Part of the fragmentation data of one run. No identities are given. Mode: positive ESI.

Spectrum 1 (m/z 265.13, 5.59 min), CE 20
+ (≤ 10 %): 83.06 101.08 129.07 131.06
++ (10–30 %): 136.08 147.08
+++ (30–70 %): 84.05 91.06
++++ (> 70 %): 130.06

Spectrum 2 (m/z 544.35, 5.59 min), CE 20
+ (≤ 10 %): 86.10 185.08 526.34 542.33
+++ (30–70 %): 104.11
++++ (> 70 %): 184.08 544.35

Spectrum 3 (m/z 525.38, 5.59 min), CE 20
+ (≤ 10 %): 105.12 185.08 506.37 522.36
++ (10–30 %): 523.37
+++ (30–70 %): 104.11 525.38
++++ (> 70 %): 184.08

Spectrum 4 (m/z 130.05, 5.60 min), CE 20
++ (10–30 %): 83.06 86.10
++++ (> 70 %): 84.05

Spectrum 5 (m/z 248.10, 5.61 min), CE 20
++++ (> 70 %): 91.06 130.06 246.21

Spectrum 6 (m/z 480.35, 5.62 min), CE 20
+ (≤ 10 %): 105.12 337.28 339.30 341.31 412.29 464.32 466.32
++ (10–30 %): 86.10
+++ (30–70 %): 184.08 480.35
++++ (> 70 %): 104.11

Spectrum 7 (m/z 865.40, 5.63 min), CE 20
++ (10–30 %): 87.08 145.13 177.12
+++ (30–70 %): 101.10 103.08 133.09 147.11 191.13 520.35
++++ (> 70 %): 89.06

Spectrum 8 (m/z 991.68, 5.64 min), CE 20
+ (≤ 10 %): 104.11 184.08 494.33 497.35 520.35 524.38 599.45 600.45 988.66
++ (10–30 %): 496.35 989.67
++++ (> 70 %): 991.68

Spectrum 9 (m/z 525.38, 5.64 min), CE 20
+ (≤ 10 %): 105.12 185.08 506.37
++ (10–30 %): 522.36 523.37
+++ (30–70 %): 104.11 525.38
++++ (> 70 %): 184.08

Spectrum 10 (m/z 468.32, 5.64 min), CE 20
+ (≤ 10 %): 86.10 105.11 185.08 285.25 450.31
+++ (30–70 %): 104.11 184.08
++++ (> 70 %): 468.32

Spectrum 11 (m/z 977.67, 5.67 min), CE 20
+ (≤ 10 %): 520.35 522.37 524.38 974.64 975.67
++ (10–30 %): 498.35 977.67
+++ (30–70 %): 497.35
++++ (> 70 %): 496.35

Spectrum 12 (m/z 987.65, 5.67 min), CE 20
+ (≤ 10 %): 468.32 494.33 510.36 512.34 523.37 525.38 599.45 985.65
++ (10–30 %): 497.35 521.35 522.36 524.38
+++ (30–70 %): 520.35 987.65
++++ (> 70 %): 496.35

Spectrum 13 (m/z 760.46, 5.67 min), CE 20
+ (≤ 10 %): 89.06 103.08 133.09 185.08 497.35
+++ (30–70 %): 496.35 760.59
++++ (> 70 %): 184.08 758.58

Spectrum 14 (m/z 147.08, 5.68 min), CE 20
++++ (> 70 %): 84.08 86.06

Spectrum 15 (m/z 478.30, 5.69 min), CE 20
+ (≤ 10 %): 86.10 95.09 155.02 173.03 198.06 216.07 263.24 306.29 335.26 340.30 341.31 461.29 462.30 464.32
++ (10–30 %): 104.11 184.08 338.29 339.30 460.29
+++ (30–70 %): 337.28
++++ (> 70 %): 478.30

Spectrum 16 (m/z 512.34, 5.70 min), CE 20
+ (≤ 10 %): 86.10 105.12 185.08 258.12 494.33
++++ (> 70 %): 104.11 184.08 510.36 512.34

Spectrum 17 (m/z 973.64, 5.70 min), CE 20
+ (≤ 10 %): 494.33 973.64
++ (10–30 %): 497.35 520.35
++++ (> 70 %): 496.35

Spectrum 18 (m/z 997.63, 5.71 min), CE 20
+ (≤ 10 %): 494.33 498.35 523.37 993.69 995.69
++ (10–30 %): 497.35 521.35 524.38 994.69 997.64
+++ (30–70 %): 522.36
++++ (> 70 %): 496.35 520.35

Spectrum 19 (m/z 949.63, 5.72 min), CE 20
+ (≤ 10 %): 468.32 494.33 498.36 520.35 949.63
+++ (30–70 %): 497.35
++++ (> 70 %): 496.35

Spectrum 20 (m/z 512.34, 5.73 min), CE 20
+ (≤ 10 %): 105.11 185.08 494.33
+++ (30–70 %): 104.11 184.08 510.36
++++ (> 70 %): 512.34

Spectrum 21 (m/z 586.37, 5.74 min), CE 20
++ (10–30 %): 356.27 358.29 373.28 375.30 586.37
+++ (30–70 %): 355.27
++++ (> 70 %): 357.29

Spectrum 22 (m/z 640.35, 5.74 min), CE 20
+++ (30–70 %): 337.28 361.28 432.32 450.33 625.36
++++ (> 70 %): 89.06 623.35 624.36 640.36

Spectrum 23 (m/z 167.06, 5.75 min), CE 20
++++ (> 70 %): 110.04

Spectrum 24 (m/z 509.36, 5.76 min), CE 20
+ (≤ 10 %): 86.10 492.36 494.33 509.39
++ (10–30 %): 509.35
++++ (> 70 %): 104.11 184.08

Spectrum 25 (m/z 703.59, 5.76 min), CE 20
+ (≤ 10 %): 89.06 133.09 185.08
++ (10–30 %): 701.57
+++ (30–70 %): 703.58
++++ (> 70 %): 184.08

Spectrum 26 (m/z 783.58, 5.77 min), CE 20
+ (≤ 10 %): 89.06 103.08 133.09 147.11 496.35
+++ (30–70 %): 783.58
++++ (> 70 %): 184.08

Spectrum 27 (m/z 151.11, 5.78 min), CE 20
++++ (> 70 %): 136.08

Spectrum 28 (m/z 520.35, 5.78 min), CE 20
+ (≤ 10 %): 185.08
+++ (30–70 %): 104.11 520.35
++++ (> 70 %): 184.08

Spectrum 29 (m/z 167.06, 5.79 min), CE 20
+++ (30–70 %): 82.04
++++ (> 70 %): 110.04 167.06

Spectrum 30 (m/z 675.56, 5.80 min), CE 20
+ (≤ 10 %): 89.06 133.09 185.08 673.53
+++ (30–70 %): 675.55
++++ (> 70 %): 184.08

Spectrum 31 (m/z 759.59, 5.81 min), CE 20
+ (≤ 10 %): 185.08
+++ (30–70 %): 759.58
++++ (> 70 %): 184.08

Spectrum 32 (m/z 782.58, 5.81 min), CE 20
+ (≤ 10 %): 89.06 133.09
++ (10–30 %): 780.57
++++ (> 70 %): 184.08 782.58

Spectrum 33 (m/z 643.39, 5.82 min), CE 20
++ (10–30 %): 184.08 451.33 453.37 624.35 627.37 629.40 643.39
+++ (30–70 %): 381.32 399.33 415.33 417.34 433.33 626.36
++++ (> 70 %): 432.32 450.33

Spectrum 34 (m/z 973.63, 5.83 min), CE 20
+ (≤ 10 %): 494.33 522.37 524.38 973.64
++ (10–30 %): 497.35 520.35
++++ (> 70 %): 496.35

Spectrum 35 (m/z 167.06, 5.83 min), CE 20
++ (10–30 %): 124.06
++++ (> 70 %): 110.04 167.06

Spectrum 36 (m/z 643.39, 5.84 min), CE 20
++ (10–30 %): 184.08 381.32 435.35 451.34 453.36 575.37 611.39 627.37 629.40 643.39
+++ (30–70 %): 399.33 415.33 417.35 433.33 626.36
++++ (> 70 %): 432.32 450.33

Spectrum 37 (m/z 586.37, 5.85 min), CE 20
++ (10–30 %): 356.28 358.29 373.28 375.30 586.29 586.37
+++ (30–70 %): 355.27
++++ (> 70 %): 357.29

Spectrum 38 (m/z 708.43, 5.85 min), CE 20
++ (10–30 %): 706.59
+++ (30–70 %): 89.06 103.08 133.09 705.60
++++ (> 70 %): 184.08

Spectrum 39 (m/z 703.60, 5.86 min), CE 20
+ (≤ 10 %): 185.08
++ (10–30 %): 701.57
+++ (30–70 %): 703.59
++++ (> 70 %): 184.08

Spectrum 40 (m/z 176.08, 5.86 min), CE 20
++ (10–30 %): 159.05
+++ (30–70 %): 72.08
++++ (> 70 %): 87.03

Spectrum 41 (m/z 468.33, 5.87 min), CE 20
+ (≤ 10 %): 86.10 105.11 185.08 285.25 450.31
+++ (30–70 %): 104.11 184.08
++++ (> 70 %): 468.32

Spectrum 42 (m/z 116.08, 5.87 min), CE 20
++++ (> 70 %): 116.08

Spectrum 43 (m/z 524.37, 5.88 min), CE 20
+ (≤ 10 %): 105.11 185.08 521.35
+++ (30–70 %): 522.36 524.38
++++ (> 70 %): 104.11 184.08

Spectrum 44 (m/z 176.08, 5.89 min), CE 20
++ (10–30 %): 159.05
+++ (30–70 %): 72.08
++++ (> 70 %): 87.03

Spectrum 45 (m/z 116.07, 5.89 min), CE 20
++++ (> 70 %): 98.06 116.08

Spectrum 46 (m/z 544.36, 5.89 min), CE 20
+ (≤ 10 %): 86.10 185.08 526.34 542.33
+++ (30–70 %): 104.11 184.08
++++ (> 70 %): 544.35

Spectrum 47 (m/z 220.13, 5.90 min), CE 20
++++ (> 70 %): 90.06

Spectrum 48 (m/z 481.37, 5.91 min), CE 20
+ (≤ 10 %): 86.10 299.26 338.28 340.30 464.32 479.31 481.31
++ (10–30 %): 339.30 341.31 481.36
+++ (30–70 %): 184.08
++++ (> 70 %): 104.11

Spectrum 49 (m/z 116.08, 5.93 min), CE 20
+++ (30–70 %): 72.05 116.08
++++ (> 70 %): 98.06

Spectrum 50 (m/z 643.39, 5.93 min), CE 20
+ (≤ 10 %): 184.08 381.32 414.31 434.32 453.37 575.36 611.39 629.39 629.41
++ (10–30 %): 399.33 415.33 417.34 451.33 627.36 643.39
+++ (30–70 %): 433.32 626.36
++++ (> 70 %): 432.32 450.33

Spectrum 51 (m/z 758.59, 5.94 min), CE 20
+ (≤ 10 %): 185.08 756.57
++++ (> 70 %): 184.08 758.58

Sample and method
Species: Homo sapiens
Mass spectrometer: Bruker Impact II QqTOF
Preparation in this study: Serum extracted with methanol and methyl tert-butyl ether, polar phase reconstituted in acetonitrile/water; HILIC (SeQuant ZIC-pHILIC) LC-MS/MS on Bruker Impact II QqTOF, data-dependent acquisition, positive mode.
This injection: clinical group: compensated NAFLD-related cirrhosis; material: serum; method: HILIC; SeQuant ZIC-pHILIC Column; Bruker Impact II QqTOF; chromatography: HILIC; SeQuant ZIC-pHILIC Column
Study: Cirrhosis-related metabolomics study
